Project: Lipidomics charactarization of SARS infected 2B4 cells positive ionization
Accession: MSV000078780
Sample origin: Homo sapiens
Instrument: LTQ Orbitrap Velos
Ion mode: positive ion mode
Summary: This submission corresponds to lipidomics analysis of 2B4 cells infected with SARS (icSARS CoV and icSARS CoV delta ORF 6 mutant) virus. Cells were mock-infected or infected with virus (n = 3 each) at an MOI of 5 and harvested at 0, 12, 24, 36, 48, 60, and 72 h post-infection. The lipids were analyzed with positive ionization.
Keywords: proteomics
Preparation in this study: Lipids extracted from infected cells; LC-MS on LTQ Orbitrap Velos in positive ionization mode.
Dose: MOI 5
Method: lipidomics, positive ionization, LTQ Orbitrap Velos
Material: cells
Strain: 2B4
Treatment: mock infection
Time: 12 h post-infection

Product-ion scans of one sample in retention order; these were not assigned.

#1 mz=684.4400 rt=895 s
idx	Product m/z	relative abundance
1	340.938	1
2	429.075	3
3	595.981	1
4	624.377	1
5	628.384	1
6	649.408	1
7	666.457	3
8	667.387	14
9	684.437	100

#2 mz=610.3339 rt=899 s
idx	Product m/z	relative abundance
1	183.994	12
2	220.988	4
3	281.085	8
4	355.047	100
5	371.158	6
6	425.322	8
7	537.292	5
8	574.530	5
9	575.411	12
10	577.087	5
11	580.583	5
12	591.528	5
13	592.441	42
14	593.430	21
15	594.915	10

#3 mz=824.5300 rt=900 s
idx	Product m/z	relative abundance
1	191.027	3
2	235.064	16
3	247.182	5
4	255.086	2
5	279.117	7
6	289.246	2
7	291.200	20
8	299.137	3
9	317.221	3
10	323.090	4
11	335.249	10
12	367.241	3
13	681.389	4
14	763.600	21
15	764.573	94
16	806.539	16
17	807.551	100
18	808.299	4

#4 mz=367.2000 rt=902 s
idx	Product m/z	relative abundance
1	233.149	2
2	261.146	22
3	269.128	7
4	297.122	86
5	303.230	5
6	315.132	7
7	331.224	55
8	339.206	5
9	367.200	100

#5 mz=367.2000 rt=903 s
idx	Product m/z	relative abundance
1	297.092	100
2	311.135	5
3	331.208	62
4	339.201	6
5	348.267	11
6	349.236	23
7	350.257	4

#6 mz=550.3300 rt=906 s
idx	Product m/z	relative abundance
1	265.190	5
2	299.902	3
3	313.245	3
4	507.247	10
5	532.742	28
6	533.381	29
7	541.503	100

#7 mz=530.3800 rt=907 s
idx	Product m/z	relative abundance
1	133.029	16
2	177.065	16
3	209.063	6
4	211.080	6
5	221.082	7
6	279.132	9
7	291.199	33
8	292.193	17
9	315.156	8
10	317.238	7
11	335.223	51
12	336.235	27
13	403.223	100
14	404.225	55
15	441.327	11
16	442.300	7
17	485.363	11
18	486.356	10

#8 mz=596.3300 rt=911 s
idx	Product m/z	relative abundance
1	184.073	100

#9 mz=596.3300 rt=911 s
idx	Product m/z	relative abundance
1	184.056	100
2	579.493	2

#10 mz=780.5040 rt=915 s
idx	Product m/z	relative abundance
1	175.018	2
2	191.029	4
3	235.062	18
4	247.143	6
5	279.087	8
6	291.179	21
7	299.144	3
8	317.200	4
9	323.125	4
10	335.209	12
11	367.143	3
12	637.368	6
13	719.545	10
14	720.535	56
15	745.451	3
16	762.508	8
17	763.515	100
18	764.186	4

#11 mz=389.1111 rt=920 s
idx	Product m/z	relative abundance
1	288.328	10
2	296.931	25
3	305.184	8
4	315.138	14
5	319.318	8
6	331.220	9
7	332.199	14
8	333.135	49
9	342.240	11
10	343.209	19
11	351.187	32
12	352.209	21
13	353.233	56
14	361.280	17
15	370.228	28
16	371.237	100
17	372.233	23
18	380.361	10

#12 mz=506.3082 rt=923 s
idx	Product m/z	relative abundance
1	265.112	8
2	323.156	3
3	325.005	3
4	407.230	18
5	408.245	7
6	433.283	2
7	449.200	2
8	469.334	3
9	470.257	4
10	471.342	5
11	487.332	4
12	488.336	21
13	489.311	100
